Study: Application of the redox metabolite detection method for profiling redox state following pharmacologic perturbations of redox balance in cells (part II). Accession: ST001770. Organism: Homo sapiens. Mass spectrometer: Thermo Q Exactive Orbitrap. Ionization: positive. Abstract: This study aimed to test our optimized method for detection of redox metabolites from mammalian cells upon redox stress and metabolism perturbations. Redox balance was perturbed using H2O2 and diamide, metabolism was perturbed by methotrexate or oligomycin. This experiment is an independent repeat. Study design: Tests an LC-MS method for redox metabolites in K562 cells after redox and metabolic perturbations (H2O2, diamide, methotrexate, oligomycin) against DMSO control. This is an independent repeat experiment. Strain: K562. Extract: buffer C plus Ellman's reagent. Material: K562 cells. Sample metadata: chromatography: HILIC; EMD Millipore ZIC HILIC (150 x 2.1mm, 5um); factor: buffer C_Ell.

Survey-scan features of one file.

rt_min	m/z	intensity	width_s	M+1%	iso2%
18.94	727.818	5.8e5	15	-	-
18.94	128.992	4.7e5	26	-	-
18.94	678.771	4.6e5	15	-	-
18.94	855.764	4.4e5	21	-	-
18.94	358.917	4.2e5	26	-	-
18.94	610.863	4.1e5	19	-	-
18.94	968.773	3.9e5	19	-	-
18.94	590.855	3.8e5	21	-	-
18.94	897.754	3.8e5	17	-	-
18.94	709.782	3.7e5	19	-	-
18.94	932.702	3.7e5	21	-	-
18.94	853.790	2.9e5	19	-	-
18.94	128.963	2.5e5	23	-	-
18.94	509.347	2.4e5	9	-	-
18.94	976.663	1.9e5	13	-	-
18.94	540.347	1.8e5	15	-	-
18.94	70.753	1.5e5	15	-	-
18.94	128.973	1.5e5	11	-	-
18.94	526.830	1.4e5	23	-	-
18.94	604.820	1.3e5	11	-	-
18.94	75.200	1.3e5	15	-	-
18.94	73.195	1.2e5	13	-	-
18.94	75.199	1.0e5	17	-	-
18.94	261.120	9.8e4	24	-	-
18.98	707.809	9.9e5	17	-	-
18.98	550.837	9.9e5	17	-	-
18.98	605.791	9.5e5	17	-	-
18.98	583.809	8.7e5	15	-	-
18.98	528.855	8.1e5	15	-	-
18.98	687.800	7.1e5	19	-	-
18.98	477.845	6.8e5	17	-	-
18.98	360.877	6.7e5	21	-	-
18.98	780.800	6.7e5	17	-	-
18.98	413.872	6.6e5	19	-	-
18.98	848.717	6.5e5	17	-	-
18.98	685.827	5.8e5	23	-	-
18.98	448.849	5.4e5	19	-	-
18.98	674.836	4.5e5	19	-	-
18.98	884.791	4.4e5	19	-	-
18.98	864.782	4.3e5	19	-	-
18.98	694.845	4.0e5	19	-	-
18.98	886.764	3.8e5	17	-	-
18.98	464.857	3.4e5	17	-	-
18.98	811.801	3.0e5	15	-	-
18.98	371.881	2.8e5	13	-	-
18.98	447.346	2.6e5	21	-	-
18.98	157.083	2.5e5	26	-	-
18.98	404.885	2.5e5	23	-	-
18.98	948.763	2.2e5	21	-	-
18.98	128.970	2.1e5	23	-	-
18.98	307.895	1.7e5	6	-	-
18.98	803.283	1.5e5	15	-	-
18.98	72.758	1.2e5	15	-	-
18.98	72.757	9.7e4	21	-	-
19.01	906.774	1.0e6	21	24	-
19.01	212.935	8.6e5	23	-	-
19.01	696.818	8.5e5	19	-	-
19.01	413.859	8.0e5	17	-	-
19.01	594.801	7.8e5	17	-	-
19.01	603.819	7.6e5	19	-	-
19.01	488.839	7.2e5	19	-	-
19.01	487.841	7.0e5	23	-	-
19.01	656.801	6.7e5	21	-	-
19.01	833.783	6.5e5	15	-	-
19.01	800.810	6.3e5	21	-	-
19.01	729.791	6.1e5	21	-	-
19.01	875.773	6.0e5	17	-	-
19.01	559.854	5.6e5	19	-	-
19.01	382.877	5.5e5	19	-	-
19.01	950.737	5.4e5	21	-	-
19.01	740.783	5.3e5	17	-	-
19.01	403.884	5.2e5	21	-	-
19.01	455.864	5.2e5	21	-	-
19.01	711.754	4.8e5	15	-	-
19.01	769.809	4.8e5	17	-	-
19.01	866.755	4.8e5	21	-	-
19.01	274.925	4.6e5	23	-	-
19.01	824.763	4.6e5	19	-	-
19.01	425.866	4.5e5	23	-	-
19.01	274.935	4.5e5	26	-	-
19.01	910.721	4.4e5	17	-	-
19.01	870.701	4.3e5	19	-	-
19.01	274.922	4.3e5	19	-	-
19.01	319.902	4.3e5	21	-	-
19.01	572.819	4.0e5	15	-	-
19.01	593.805	3.0e5	19	-	-
19.01	846.745	3.0e5	15	-	-
19.01	517.863	2.9e5	19	-	-
19.01	660.777	2.4e5	15	-	-
19.01	689.773	2.2e5	11	-	-
19.01	783.775	2.1e5	19	-	-
19.01	721.775	2.1e5	21	-	-
19.01	822.739	2.0e5	21	-	-
19.01	773.753	2.0e5	17	-	-
19.01	297.920	2.0e5	28	-	-
19.01	70.754	1.9e5	11	-	-
19.01	532.831	1.7e5	19	-	-
19.01	908.744	1.7e5	28	-	-
19.01	593.329	1.7e5	9	-	-
19.01	202.921	1.7e5	28	-	-
19.01	700.795	1.7e5	17	-	-
19.01	531.329	1.6e5	17	-	-
19.01	708.311	1.6e5	15	-	-
19.01	73.196	1.4e5	21	-	-
19.01	635.820	1.4e5	9	-	-
19.01	602.348	1.4e5	9	-	-
19.01	856.264	1.1e5	11	-	-
19.01	213.145	1.1e5	15	-	-
19.01	657.302	1.1e5	11	-	-
19.01	77.643	9.9e4	13	-	-
19.05	553.813	8.4e5	19	47	-
19.05	667.791	7.2e5	17	-	-
19.05	793.764	4.6e5	23	-	-
19.05	170.950	3.3e5	23	-	-
19.05	700.765	3.1e5	19	-	-
19.05	990.754	2.3e5	17	-	-
19.05	655.328	1.9e5	17	-	-
19.05	930.727	1.8e5	9	-	-
19.05	731.762	1.8e5	9	-	-
19.05	666.319	1.5e5	17	-	-
19.05	562.328	1.5e5	9	-	-
19.05	929.756	1.3e5	11	-	-
19.08	888.738	2.2e5	28	-	-
19.08	542.320	1.7e5	23	-	-
19.08	374.856	8.4e4	21	-	-
19.12	316.187	5.6e5	39	-	-
19.12	425.287	8.7e4	19	-	-
19.16	128.965	2.0e5	15	-	-
19.16	186.911	1.5e5	26	-	-
19.16	689.773	1.4e5	9	-	-
19.16	268.893	1.2e5	19	-	-
19.16	226.904	1.1e5	24	-	-
19.19	729.244	3.0e5	26	32	-
19.19	128.915	2.5e5	13	-	-
19.19	707.262	2.0e5	19	-	-
19.19	180.964	1.6e5	32	-	-
19.19	171.099	7.6e4	28	-	-
19.19	976.663	7.4e4	13	-	-
19.19	378.878	6.1e4	9	-	-
19.19	943.688	5.1e4	11	-	-
19.23	308.884	1.1e5	22	-	-
19.23	846.745	7.7e4	11	-	-
19.23	266.896	6.7e4	17	-	-
19.23	358.879	5.9e4	15	-	-
19.23	583.274	5.6e4	15	-	-
19.26	164.930	1.7e5	24	-	-
19.26	186.944	1.1e5	19	-	-
19.26	236.072	5.5e4	11	-	-
19.30	685.280	4.4e5	22	25	-
19.30	142.948	9.4e4	22	-	-
19.30	176.091	6.4e4	17	-	-
19.30	376.116	6.3e4	13	-	-
19.30	150.112	6.1e4	26	-	-
19.30	910.719	5.1e4	9	-	-
19.37	146.159	5.4e4	48	-	-
19.44	290.883	8.6e5	11	-	-
19.44	343.143	6.9e5	35	29	-
19.44	356.855	5.5e5	9	-	-
19.44	396.847	4.1e5	9	-	-
19.44	462.819	3.9e5	9	-	-
19.44	339.263	2.6e5	22	20	-
19.44	568.783	2.6e5	7	-	-
19.44	502.812	2.2e5	9	-	-
19.44	334.873	1.6e5	11	-	-
19.44	652.765	1.4e5	7	-	-
19.44	418.855	1.2e5	9	-	-
19.44	224.912	8.4e4	11	-	-
19.44	237.195	6.2e4	30	-	-
19.48	250.891	1.0e6	11	-	-
19.48	184.920	6.2e5	9	-	-
19.48	372.829	3.4e5	9	-	-
19.48	412.821	3.0e5	9	-	-
19.48	478.793	2.1e5	9	-	-
19.48	84.911	1.1e5	22	-	-
19.48	146.171	5.6e4	13	-	-
19.48	240.142	5.6e4	24	-	-
19.52	266.865	9.4e5	9	-	-
19.52	306.857	5.5e5	9	-	-
19.52	388.803	3.0e5	7	-	-
19.52	428.795	2.2e5	9	-	-
19.52	268.863	1.3e5	9	-	-
19.52	284.196	5.8e4	15	-	-
19.55	200.893	6.0e5	13	-	-
19.55	322.831	5.2e5	9	-	-
19.55	404.777	3.0e5	9	-	-
19.55	284.837	2.7e5	13	-	-
19.55	366.821	1.4e5	9	-	-
19.55	504.734	1.4e5	7	-	-
19.55	466.777	1.2e5	7	-	-
19.55	202.892	9.6e4	11	-	-
19.55	344.839	5.1e4	9	-	-
19.59	78.956	6.5e5	24	-	-
19.59	338.805	5.1e5	11	-	-
19.59	382.795	2.4e5	11	-	-
19.59	420.751	2.4e5	13	-	-
19.59	476.718	1.5e5	9	-	-
19.59	542.689	1.5e5	9	-	-
19.59	558.663	1.5e5	11	-	-
19.59	520.708	1.3e5	9	-	-
19.59	340.803	1.2e5	11	-	-
19.59	544.752	1.2e5	11	-	-
19.59	482.751	1.1e5	15	-	-
19.59	422.748	1.0e5	9	-	-
19.59	560.660	7.5e4	9	-	-
19.59	606.751	7.0e4	13	-	-
19.59	620.662	6.8e4	9	-	-
19.59	444.795	6.3e4	11	-	-
19.59	384.792	5.9e4	11	-	-
19.59	287.221	5.6e4	28	-	-
19.59	80.954	5.0e4	13	-	-
19.63	782.616	6.9e4	11	-	-
19.63	644.706	6.9e4	11	-	-
19.63	723.235	6.2e4	22	-	-
19.63	720.617	6.1e4	11	-	-
19.63	164.897	5.7e4	22	-	-
19.66	218.865	3.3e5	20	-	-
19.66	356.777	2.9e5	22	-	-
19.66	360.813	2.4e5	22	-	-
19.66	498.725	2.3e5	24	-	-
19.66	460.769	2.3e5	24	-	-
19.66	400.767	1.6e5	22	-	-
19.66	698.636	1.2e5	30	-	-
19.66	798.592	1.2e5	35	-	-
19.66	800.591	9.3e4	33	-	-
19.66	836.547	8.8e4	30	-	-
19.66	576.634	8.6e4	33	-	-
19.66	262.855	8.4e4	13	-	-
19.66	600.679	8.0e4	33	-	-
19.66	362.811	7.9e4	17	-	-
19.66	302.808	7.7e4	22	-	-
19.66	462.767	7.6e4	22	-	-
19.66	900.546	7.5e4	28	-	-
19.66	638.635	6.4e4	28	-	-
19.66	322.857	5.5e4	20	-	-
19.66	358.775	4.9e4	11	-	-
19.70	354.779	8.2e5	24	-	-
19.70	398.769	4.9e5	22	-	-
19.70	436.724	3.9e5	22	-	-
19.70	176.867	3.5e5	13	-	-
19.70	260.857	2.9e5	20	-	-
19.70	560.725	2.1e5	28	-	-
19.70	198.922	2.1e5	35	-	-
19.70	536.682	1.9e5	35	-	-
19.70	438.722	1.7e5	20	-	-
19.70	622.725	1.7e5	24	-	-
19.70	660.681	1.7e5	22	-	-
19.70	598.681	1.5e5	37	-	-
19.70	574.636	1.5e5	37	-	-
19.70	176.864	1.5e5	11	-	-
19.70	492.691	1.5e5	26	-	-
19.70	500.723	1.2e5	20	-	-
19.70	562.723	1.2e5	17	-	-
19.70	538.680	1.2e5	20	-	-
19.70	662.680	9.9e4	20	-	-
19.70	494.689	9.7e4	28	-	-
19.70	525.690	8.8e4	26	-	-
19.70	254.864	8.6e4	44	-	-
19.70	624.723	7.6e4	24	-	-
19.70	898.550	7.2e4	11	-	-
19.70	674.590	6.8e4	35	-	-
19.70	162.905	6.4e4	22	-	-
19.70	712.546	5.2e4	24	-	-
19.74	180.871	6.6e5	22	-	-
19.74	138.919	4.3e5	24	-	-
19.74	338.831	3.5e5	20	-	-
19.74	176.882	2.4e5	15	-	-
19.74	510.663	1.2e5	20	-	-
19.74	760.636	1.2e5	20	-	-
19.74	736.592	1.0e5	28	-	-
19.74	340.829	1.0e5	22	-	-
19.74	680.653	8.2e4	26	-	-
19.74	700.635	7.7e4	22	-	-
19.74	140.917	7.6e4	24	-	-
19.74	178.864	7.1e4	20	-	-
19.74	780.608	7.1e4	22	-	-
19.74	746.609	7.0e4	13	-	-
19.74	280.827	6.8e4	20	-	-
19.74	762.634	6.3e4	20	-	-
19.74	198.898	5.1e4	20	-	-
19.74	94.927	5.0e4	11	-	-
19.77	234.839	8.3e5	20	-	-
19.77	476.743	7.0e5	20	-	-
19.77	576.699	5.6e5	20	11	56
19.77	452.698	5.3e5	20	-	-
19.77	416.741	5.0e5	20	-	-
19.77	638.699	4.4e5	20	-	-
19.77	614.654	3.8e5	20	19	59
19.77	318.782	2.8e5	17	-	-
19.77	516.697	2.8e5	20	-	-
19.77	776.610	2.4e5	20	18	59
19.77	640.697	2.3e5	20	-	-
19.77	714.610	2.2e5	22	34	71
19.77	814.567	2.1e5	22	-	-
19.77	438.787	2.0e5	17	-	-
19.77	754.564	1.3e5	24	-	-
19.77	636.636	1.3e5	26	-	-
19.77	854.520	1.0e5	22	-	-
19.77	250.843	1.0e5	24	-	-
19.77	380.782	8.7e4	17	-	-
19.77	580.696	7.4e4	22	-	-
19.77	738.654	7.2e4	15	-	-
19.77	518.696	6.8e4	24	-	-
19.77	212.851	6.4e4	48	-	-
19.77	556.651	6.0e4	17	-	-
19.77	288.006	5.7e4	33	-	-
19.77	540.742	5.5e4	17	-	-
19.77	174.896	5.4e4	41	-	-
19.77	456.695	5.2e4	17	-	-
19.77	618.652	5.1e4	22	-	-
19.77	642.696	5.1e4	17	-	-
19.81	514.699	6.2e5	20	-	-
19.81	676.654	3.9e5	22	15	61
19.81	552.655	3.6e5	17	21	54
19.81	478.741	3.2e5	20	-	-
19.81	454.696	3.0e5	20	-	-
19.81	176.869	3.0e5	11	-	-
19.81	176.883	2.7e5	17	-	-
19.81	590.610	2.3e5	20	-	-
19.81	652.610	2.1e5	17	-	-
19.81	508.665	2.1e5	20	-	-
19.81	752.566	1.7e5	20	-	-
19.81	119.085	1.7e5	91	-	-
19.81	816.565	1.5e5	24	-	-
19.81	232.040	1.5e5	41	-	-
19.81	592.608	1.4e5	24	-	-
19.81	538.744	1.3e5	20	-	-
19.81	852.522	1.2e5	22	-	-
19.81	374.749	1.2e5	17	-	-
19.81	176.885	1.1e5	24	-	-
19.81	172.919	9.4e4	50	-	-
19.81	236.837	8.9e4	17	-	-
19.81	440.785	8.7e4	17	-	-
19.81	690.565	8.7e4	20	-	-
19.81	696.630	8.0e4	11	52	-
19.81	878.566	7.9e4	17	-	-
19.81	916.522	7.5e4	22	-	-
19.81	665.631	7.5e4	11	-	-
19.81	876.568	7.4e4	22	-	-
19.81	336.810	7.3e4	22	-	-
19.81	250.807	7.1e4	22	-	-
19.81	695.631	7.0e4	15	-	-
19.81	738.590	7.0e4	33	-	-
19.81	234.865	6.7e4	35	-	-
19.81	646.653	6.6e4	15	-	-
19.81	245.978	6.4e4	35	-	-
19.81	692.563	6.2e4	20	-	-
19.81	838.545	6.0e4	28	-	-
19.81	774.547	5.8e4	30	-	-
19.81	98.926	5.7e4	22	-	-
19.81	718.608	5.3e4	13	-	-
19.81	603.632	5.1e4	15	-	-
19.81	687.644	4.9e4	24	-	-
19.81	728.520	4.9e4	15	-	-
19.84	332.161	5.5e5	37	20	-
19.84	243.980	4.5e5	30	-	-
19.84	654.609	1.3e5	22	-	-
19.84	194.877	1.1e5	46	-	-
19.84	418.739	1.0e5	17	-	-
19.84	533.677	9.0e4	22	-	-
19.84	914.524	8.6e4	20	-	-
19.84	534.676	6.5e4	15	-	-
19.84	818.565	6.5e4	26	-	-
19.84	792.520	6.3e4	22	-	-
19.84	784.565	6.2e4	11	-	-
19.84	756.562	5.6e4	17	-	-
19.84	657.644	5.5e4	24	-	-
19.84	765.587	5.5e4	20	-	-
19.84	545.667	5.2e4	26	-	-
19.84	421.172	5.2e4	39	-	-
19.84	952.476	5.0e4	15	-	-
19.88	515.699	7.4e4	15	-	-
19.88	790.521	6.8e4	22	-	-
19.88	707.622	5.3e4	15	-	-
19.88	734.586	5.3e4	11	-	-
19.92	277.094	1.7e5	39	-	-
19.99	222.108	7.6e4	24	-	-
20.10	482.751	5.7e4	22	-	-
20.10	476.717	5.1e4	20	-	-
20.13	709.933	6.7e4	9	-	-
20.13	520.707	6.4e4	20	-	-
20.13	582.706	5.2e4	15	-	-
20.13	478.714	5.2e4	11	-	-
20.21	338.805	2.1e5	20	-	-
20.21	340.803	6.8e4	15	-	-
20.21	542.690	6.1e4	18	-	-
20.24	382.795	1.2e5	18	-	-
20.24	438.751	5.2e4	13	-	-
20.28	144.927	8.3e5	11	-	-
20.28	282.839	4.3e5	22	-	-
20.28	200.893	2.1e5	24	-	-
20.28	284.837	9.6e4	20	-	-
20.28	404.777	9.0e4	18	-	-
20.28	316.814	6.8e4	15	-	-
20.28	218.891	6.0e4	22	-	-
20.28	460.743	5.8e4	15	-	-
20.28	234.833	5.8e4	15	-	-
20.28	526.715	5.0e4	13	-	-
20.28	212.911	4.9e4	20	-	-
20.32	266.865	2.8e5	24	-	-
20.32	322.831	1.7e5	20	-	-
